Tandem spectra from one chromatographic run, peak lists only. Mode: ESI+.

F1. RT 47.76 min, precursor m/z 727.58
m/z (Th)	height
337.213	0.06
346.269	0.05
483.318	0.03
498.365	0.14
580.408	0.05
608.401	0.18
638.483	0.04
665.496	0.03
673.463	0.05
683.505	0.15
691.474	0.13
699.500	0.03
709.485	1.00

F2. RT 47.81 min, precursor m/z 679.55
m/z (Th)	height
209.165	0.04
326.281	0.04
336.229	0.09
435.334	0.18
436.318	0.05
452.360	0.09
453.344	0.04
562.397	0.06
643.492	0.07
661.502	1.00
662.506	0.14

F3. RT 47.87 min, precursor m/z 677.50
m/z (Th)	height
198.010	0.05
224.003	0.04
226.183	0.04
283.751	0.04
288.718	0.04
288.917	0.04
332.792	0.04
356.808	0.05
381.369	0.04
389.854	0.05
417.149	0.05
417.415	0.04
443.436	0.04
482.324	0.04
498.353	0.05
545.623	0.04
650.273	0.04
650.465	0.04
659.484	0.16
667.954	0.04
677.494	1.00

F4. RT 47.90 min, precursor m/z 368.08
m/z (Th)	height
209.165	0.09
236.124	0.04
245.130	0.11
349.208	0.12
349.710	0.04
350.066	0.95
358.214	1.00
358.715	0.40
359.214	0.21

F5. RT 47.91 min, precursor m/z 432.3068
m/z (Th)	height
120.024	0.07
130.969	0.05
208.953	0.06
210.951	0.13
288.159	0.05
304.058	0.05
318.923	0.07
320.919	0.54
322.916	0.34
333.200	0.08
352.239	0.57
352.739	0.15
359.272	0.06
386.088	0.11
387.091	1.00
387.167	0.06
394.406	0.05
408.768	0.11
409.714	0.16
414.079	0.59
423.228	0.07
423.805	0.09

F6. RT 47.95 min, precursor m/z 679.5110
m/z (Th)	height
209.167	0.02
326.283	0.03
336.231	0.04
435.337	0.10
436.321	0.04
452.363	0.06
453.347	0.03
562.401	0.04
569.480	0.02
643.497	0.04
661.507	0.41
662.511	0.14
663.514	0.02
679.516	1.00

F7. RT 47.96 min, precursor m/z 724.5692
m/z (Th)	height
317.106	0.05
348.825	0.04
498.366	0.05
499.143	0.04
563.384	0.08
583.451	0.06
608.404	0.07
612.242	0.04
636.200	0.05
653.582	0.05
660.565	0.05
663.358	0.04
669.565	0.04
676.916	0.04
678.481	0.05
681.490	0.17
689.461	0.20
706.100	0.05
707.469	1.00

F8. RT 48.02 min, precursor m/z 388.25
m/z (Th)	height
227.176	0.03
337.212	0.26
338.216	0.06
355.223	0.31
356.226	0.04
369.238	1.00
370.242	0.16

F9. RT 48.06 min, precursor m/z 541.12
m/z (Th)	height
198.149	0.10
201.103	0.79
209.165	0.19
210.149	0.11
226.192	0.06
227.176	0.05
297.254	0.07
314.281	0.63
336.229	0.18
337.213	0.14
343.307	0.89
417.324	0.03
424.318	0.30
435.334	0.42
453.345	0.82
522.439	1.00
523.115	0.13
541.128	0.09

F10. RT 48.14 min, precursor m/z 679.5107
m/z (Th)	height
209.166	0.02
210.150	0.01
309.256	0.01
326.283	0.03
336.231	0.05
337.215	0.01
435.336	0.11
436.321	0.03
436.338	0.03
437.323	0.01
452.363	0.07
453.346	0.02
453.367	0.02
562.399	0.04
563.404	0.02
569.479	0.01
643.496	0.03
644.499	0.02
661.506	0.15
662.510	0.07
663.513	0.01
679.516	1.00

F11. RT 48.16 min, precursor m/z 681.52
m/z (Th)	height
209.165	0.05
210.149	0.02
210.169	0.02
226.192	0.02
326.281	0.03
327.285	0.02
336.229	0.06
337.232	0.05
418.327	0.02
435.334	0.17
436.337	0.29
437.340	0.05
452.361	0.02
453.365	0.04
454.347	0.04
472.358	0.02
553.452	0.02
563.401	0.03
644.496	0.03
662.506	0.25
663.510	0.11
681.519	1.00

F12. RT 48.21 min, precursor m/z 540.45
m/z (Th)	height
198.149	0.03
201.102	0.02
209.165	0.05
210.149	0.03
226.192	0.01
227.176	0.01
228.160	0.01
297.254	0.01
314.280	0.14
336.228	0.04
337.212	0.03
343.307	0.19
424.317	0.06
435.333	0.09
453.344	0.17
522.438	0.22
540.449	1.00

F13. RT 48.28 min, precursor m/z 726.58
m/z (Th)	height
337.213	0.05
358.932	0.05
581.414	0.03
595.389	0.05
609.404	0.11
647.021	0.04
672.450	0.06
681.432	0.03
682.494	0.15
690.463	0.18
708.474	1.00
709.449	0.04
718.935	0.03

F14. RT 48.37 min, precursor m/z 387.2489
m/z (Th)	height
227.175	0.04
228.159	0.03
242.175	0.03
337.212	0.42
355.223	0.32
369.238	1.00
387.249	0.04

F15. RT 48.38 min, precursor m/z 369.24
m/z (Th)	height
210.149	0.09
227.175	0.04
228.159	0.05
242.175	0.06
337.212	1.00
350.066	0.14
351.069	0.52
359.215	0.09
359.716	0.04

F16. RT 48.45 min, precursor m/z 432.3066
m/z (Th)	height
117.995	0.05
120.024	0.06
184.931	0.05
208.858	0.04
208.954	0.09
210.147	0.04
210.950	0.11
249.198	0.05
278.935	0.04
318.922	0.07
320.919	0.64
321.923	0.09
322.916	0.49
332.197	0.08
333.200	0.13
360.983	0.04
362.972	0.04
386.088	0.10
387.091	1.00
414.080	0.79
420.898	0.04
428.354	0.04

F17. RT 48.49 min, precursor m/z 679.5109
m/z (Th)	height
209.166	0.02
326.283	0.02
336.231	0.04
337.215	0.01
435.336	0.09
436.320	0.03
452.363	0.06
453.346	0.02
453.366	0.01
561.416	0.01
562.400	0.03
563.404	0.01
569.479	0.01
643.496	0.03
644.499	0.01
661.506	0.27
662.510	0.11
663.513	0.02
679.516	1.00

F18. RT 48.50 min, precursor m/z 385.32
m/z (Th)	height
226.144	0.04
240.160	0.05
334.729	0.03
335.198	0.03
337.208	0.03
340.263	0.04
350.066	0.03
353.207	0.19
362.790	0.04
367.092	0.09
367.222	0.10
368.076	1.00
368.255	0.04
375.795	0.04

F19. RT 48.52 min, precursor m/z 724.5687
m/z (Th)	height
196.157	0.03
337.213	0.07
339.998	0.04
396.122	0.03
453.343	0.04
498.364	0.04
502.986	0.03
524.140	0.04
563.383	0.06
580.403	0.05
594.388	0.04
608.400	0.06
610.814	0.03
611.482	0.05
663.480	0.05
680.421	0.13
681.491	0.24
682.777	0.04
689.460	0.21
707.470	1.00
710.375	0.03
720.550	0.04

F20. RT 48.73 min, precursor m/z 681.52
m/z (Th)	height
209.165	0.05
210.149	0.02
210.169	0.02
226.192	0.02
326.281	0.03
327.285	0.02
336.229	0.07
337.232	0.05
435.334	0.17
436.338	0.29
437.341	0.04
452.361	0.03
453.365	0.05
454.348	0.05
472.359	0.02
553.453	0.02
563.401	0.04
570.480	0.02
644.496	0.04
662.506	0.49
663.510	0.23
681.519	1.00

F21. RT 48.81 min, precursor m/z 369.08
m/z (Th)	height
337.212	0.23
350.066	1.00
351.069	0.95
359.215	0.25
359.716	0.09
360.212	0.07

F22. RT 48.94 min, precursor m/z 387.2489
m/z (Th)	height
227.175	0.04
228.159	0.04
242.175	0.03
337.212	0.42
355.223	0.32
369.238	1.00
387.249	0.04

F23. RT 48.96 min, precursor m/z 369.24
m/z (Th)	height
210.149	0.10
227.176	0.04
228.159	0.04
242.175	0.06
337.212	1.00
350.066	0.15
351.069	0.51
359.215	0.05

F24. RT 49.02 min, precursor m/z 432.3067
m/z (Th)	height
120.024	0.07
208.953	0.08
209.164	0.03
210.950	0.12
216.172	0.04
241.820	0.03
318.919	0.06
320.919	0.55
321.923	0.07
322.916	0.35
333.200	0.12
344.014	0.04
386.086	0.10
387.091	0.68
387.139	0.04
387.194	0.05
414.080	1.00
414.271	0.03

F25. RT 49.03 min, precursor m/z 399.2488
m/z (Th)	height
120.024	0.05
175.002	0.05
208.134	0.06
227.176	0.05
239.139	0.06
240.160	1.00
271.165	0.06
291.000	0.07
299.162	0.05
333.744	0.05
337.212	0.16
353.888	0.04
354.239	0.25
356.055	0.04
367.222	0.20
371.068	0.07
372.050	0.11
382.235	0.40
382.268	0.04
389.796	0.07
390.267	0.04
390.299	0.05

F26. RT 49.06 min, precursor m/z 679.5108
m/z (Th)	height
209.166	0.02
210.150	0.01
309.256	0.01
326.282	0.03
336.231	0.04
337.215	0.01
435.336	0.09
436.320	0.03
437.323	0.01
452.363	0.06
453.346	0.02
453.366	0.01
562.400	0.03
563.404	0.01
569.479	0.01
643.496	0.03
644.499	0.01
661.506	0.26
662.510	0.11
663.513	0.02
679.515	1.00

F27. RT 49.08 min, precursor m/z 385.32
m/z (Th)	height
226.144	0.04
240.160	0.06
340.260	0.03
350.067	0.04
353.207	0.20
367.093	0.09
367.222	0.09
368.077	1.00
368.255	0.04

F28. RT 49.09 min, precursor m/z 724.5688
m/z (Th)	height
192.859	0.06
242.824	0.06
336.219	0.07
354.235	0.09
367.976	0.06
372.765	0.06
447.089	0.06
455.975	0.06
456.114	0.06
546.294	0.08
580.411	0.10
669.455	0.13
680.421	0.18
681.493	0.28
689.460	0.26
699.158	0.07
706.132	0.09
707.468	1.00

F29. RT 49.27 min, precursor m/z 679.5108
m/z (Th)	height
209.167	0.02
210.151	0.01
309.256	0.01
326.283	0.03
336.231	0.05
337.215	0.01
337.234	0.01
435.337	0.13
436.322	0.03
436.340	0.03
437.323	0.01
452.363	0.06
453.347	0.02
453.367	0.02
562.400	0.03
563.404	0.01
569.480	0.01
643.496	0.03
644.500	0.01
661.507	0.13
662.510	0.06
679.516	1.00

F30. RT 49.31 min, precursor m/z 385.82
m/z (Th)	height
341.217	0.03
350.066	0.11
353.207	0.07
367.222	0.04
368.077	1.00
368.255	0.03

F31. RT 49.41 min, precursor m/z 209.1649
m/z (Th)	height
82.065	0.03
83.085	0.06
96.081	0.06
100.112	0.89
110.060	0.11
127.087	0.66
139.087	1.00
192.138	0.06
209.165	0.72

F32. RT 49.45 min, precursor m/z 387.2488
m/z (Th)	height
210.149	0.04
227.175	0.04
228.159	0.04
242.175	0.04
337.212	0.44
355.223	0.32
369.238	1.00
387.248	0.13

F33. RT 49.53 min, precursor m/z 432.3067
m/z (Th)	height
117.995	0.04
120.024	0.05
208.953	0.06
210.951	0.08
305.683	0.03
318.923	0.06
320.919	0.42
322.916	0.27
332.197	0.07
333.200	0.07
336.227	0.04
386.087	0.08
387.091	0.88
387.196	0.07
414.080	1.00
414.149	0.05
415.064	0.06
415.254	0.03

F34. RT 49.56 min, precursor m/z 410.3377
m/z (Th)	height
149.133	0.08
167.143	0.04
184.170	0.02
209.165	0.22
227.175	0.11
266.211	0.02
276.196	0.01
294.206	0.34
392.327	0.27
410.337	1.00

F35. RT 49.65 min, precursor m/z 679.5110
m/z (Th)	height
209.166	0.02
326.283	0.03
336.231	0.04
435.336	0.09
436.320	0.03
452.363	0.06
453.346	0.03
562.400	0.04
569.479	0.02
643.496	0.04
661.506	0.38
662.510	0.14
663.513	0.02
679.516	1.00

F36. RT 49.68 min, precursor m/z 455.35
m/z (Th)	height
209.165	0.23
210.149	0.06
210.168	0.22
211.152	0.06
226.191	0.08
227.195	0.07
327.284	0.04
336.228	0.08
337.232	0.24
418.326	0.08
436.336	0.99
437.339	0.10
455.349	1.00

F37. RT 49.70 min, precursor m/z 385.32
m/z (Th)	height
226.144	0.04
240.159	0.05
334.728	0.04
350.066	0.05
353.207	0.26
367.092	0.11
367.223	0.18
368.077	1.00
375.760	0.11
376.261	0.05

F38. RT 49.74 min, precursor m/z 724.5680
m/z (Th)	height
218.035	0.06
337.213	0.06
348.922	0.05
388.915	0.05
401.860	0.05
453.252	0.05
470.371	0.06
471.947	0.04
494.212	0.04
564.403	0.05
660.680	0.06
680.417	0.16
681.492	0.15
682.768	0.07
689.459	0.23
707.469	1.00
714.652	0.06

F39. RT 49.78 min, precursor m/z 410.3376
m/z (Th)	height
149.133	0.17
167.143	0.10
184.170	0.04
209.165	0.51
210.168	0.06
227.176	0.33
228.179	0.05
266.211	0.04
294.206	1.00
295.210	0.18
392.327	0.75
393.331	0.21
410.338	0.51

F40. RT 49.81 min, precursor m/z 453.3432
m/z (Th)	height
209.166	0.18
210.150	0.06
226.193	0.10
336.230	0.18
417.326	0.04
435.336	1.00
436.339	0.30
453.346	0.92

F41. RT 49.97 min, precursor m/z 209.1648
m/z (Th)	height
82.065	0.04
83.086	0.04
96.081	0.05
100.112	0.91
110.060	0.12
127.087	0.65
139.087	1.00
192.138	0.07
209.165	0.69

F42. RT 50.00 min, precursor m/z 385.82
m/z (Th)	height
350.066	0.12
353.207	0.06
367.222	0.03
368.077	1.00

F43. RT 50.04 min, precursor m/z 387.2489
m/z (Th)	height
227.175	0.04
228.159	0.03
337.212	0.40
355.223	0.32
369.238	1.00

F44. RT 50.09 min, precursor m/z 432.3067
m/z (Th)	height
120.023	0.04
208.953	0.07
210.950	0.13
318.921	0.05
320.919	0.42
321.922	0.03
322.916	0.28
333.201	0.06
352.236	0.03
386.088	0.04
387.090	0.44
387.135	0.09
387.177	0.03
414.080	1.00
414.872	0.03
415.255	0.03

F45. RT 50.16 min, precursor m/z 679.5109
m/z (Th)	height
209.166	0.02
326.283	0.03
336.231	0.04
435.336	0.10
436.320	0.04
452.363	0.06
453.346	0.03
562.400	0.04
569.479	0.02
643.496	0.04
661.506	0.49
662.510	0.16
663.514	0.02
679.516	1.00

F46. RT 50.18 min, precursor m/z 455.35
m/z (Th)	height
209.165	0.23
210.149	0.07
210.168	0.22
211.152	0.06
226.191	0.08
227.195	0.07
327.284	0.04
336.228	0.08
337.232	0.23
418.326	0.07
436.336	0.96
437.339	0.10
455.349	1.00

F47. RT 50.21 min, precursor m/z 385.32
m/z (Th)	height
120.024	0.04
175.003	0.05
226.144	0.04
234.178	0.04
316.288	0.03
334.728	0.04
350.066	0.05
353.207	0.23
367.093	0.15
367.222	0.09
368.077	1.00
368.254	0.03
375.760	0.04

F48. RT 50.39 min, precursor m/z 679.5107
m/z (Th)	height
209.167	0.02
210.151	0.01
309.256	0.01
326.283	0.03
336.231	0.05
337.215	0.01
435.336	0.11
436.320	0.04
437.323	0.01
452.363	0.07
453.347	0.02
453.367	0.02
561.417	0.01
562.400	0.04
563.404	0.01
569.479	0.02
643.496	0.03
644.500	0.02
661.507	0.24
662.510	0.11
663.514	0.01
679.516	1.00

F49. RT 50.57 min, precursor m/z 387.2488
m/z (Th)	height
210.149	0.04
227.175	0.04
228.159	0.04
242.175	0.03
337.212	0.44
355.223	0.33
369.238	1.00
387.249	0.12

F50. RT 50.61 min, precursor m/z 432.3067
m/z (Th)	height
120.024	0.04
208.953	0.04
320.919	0.26
322.916	0.17
386.088	0.04
387.091	0.46
387.134	0.03
387.195	0.05
414.080	1.00

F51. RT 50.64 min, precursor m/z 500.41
m/z (Th)	height
210.149	0.06
227.176	0.04
228.160	0.03
242.175	0.04
259.202	0.25
337.212	0.43
340.260	0.05
341.243	0.04
355.223	0.13
369.238	1.00
455.249	0.03
468.307	0.40
482.323	0.37

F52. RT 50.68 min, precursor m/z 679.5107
m/z (Th)	height
209.166	0.01
210.150	0.01
309.256	0.01
326.282	0.02
336.230	0.04
337.215	0.01
435.336	0.08
436.320	0.03
437.323	0.01
452.363	0.06
453.346	0.02
453.366	0.01
562.399	0.03
563.403	0.01
569.479	0.01
643.496	0.03
644.499	0.01
661.506	0.24
662.510	0.10
663.513	0.02
679.515	1.00

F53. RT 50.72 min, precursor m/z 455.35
m/z (Th)	height
209.165	0.19
210.149	0.05
210.168	0.17
211.152	0.05
226.191	0.06
227.195	0.05
327.280	0.08
336.228	0.06
337.232	0.17
418.326	0.06
436.336	1.00
437.339	0.13
455.349	0.87

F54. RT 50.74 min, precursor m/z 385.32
m/z (Th)	height
226.144	0.06
240.159	0.04
350.066	0.04
353.207	0.32
367.092	0.10
367.222	0.13
368.077	1.00
368.253	0.03

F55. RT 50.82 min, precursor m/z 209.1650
m/z (Th)	height
83.085	0.05
96.081	0.05
100.112	0.85
110.060	0.11
127.087	0.63
139.087	1.00
192.138	0.06
209.165	0.76

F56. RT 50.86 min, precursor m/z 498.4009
m/z (Th)	height
210.150	0.03
227.176	0.03
241.156	0.04
268.168	0.04
272.197	0.06
307.203	0.05
337.214	0.18
351.193	0.05
354.240	0.10
355.224	0.05
368.219	0.06
382.235	0.20
385.317	0.04
437.314	0.06
443.288	0.04
445.283	0.07
453.309	0.04
454.292	0.06
454.348	0.11
455.326	0.11
463.294	0.21
481.304	1.00

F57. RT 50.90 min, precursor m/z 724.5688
m/z (Th)	height
505.105	0.06
506.109	0.21
523.116	0.36
524.119	1.00
631.158	0.08
650.907	0.03
678.502	0.04
679.413	0.28
706.205	0.10
706.456	0.06
707.444	0.06
714.650	0.03

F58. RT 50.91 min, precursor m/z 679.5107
m/z (Th)	height
209.167	0.02
210.150	0.01
309.256	0.01
326.283	0.03
336.231	0.05
337.215	0.01
435.336	0.11
436.321	0.03
436.338	0.03
437.324	0.01
452.363	0.07
453.346	0.02
453.367	0.02
562.400	0.03
563.404	0.01
569.479	0.02
643.496	0.03
644.500	0.02
661.507	0.17
662.510	0.08
663.514	0.01
679.516	1.00

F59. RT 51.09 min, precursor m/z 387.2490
m/z (Th)	height
227.175	0.04
228.159	0.03
242.175	0.03
337.212	0.41
355.223	0.32
369.238	1.00

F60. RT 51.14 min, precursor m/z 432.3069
m/z (Th)	height
210.951	0.04
320.919	0.23
322.916	0.15
332.197	0.03
333.200	0.04
386.087	0.06
387.091	0.40
387.194	0.04
414.080	1.00

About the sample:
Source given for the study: environmental samples
Mass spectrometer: LTQ Orbitrap Velos Pro
Time: day 7
Microcosm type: biotic
Treatment: DBNPA biocide
Health: hydraulic fracturing impacted
Material: stream water
Setting: Alex Branch stream
Project: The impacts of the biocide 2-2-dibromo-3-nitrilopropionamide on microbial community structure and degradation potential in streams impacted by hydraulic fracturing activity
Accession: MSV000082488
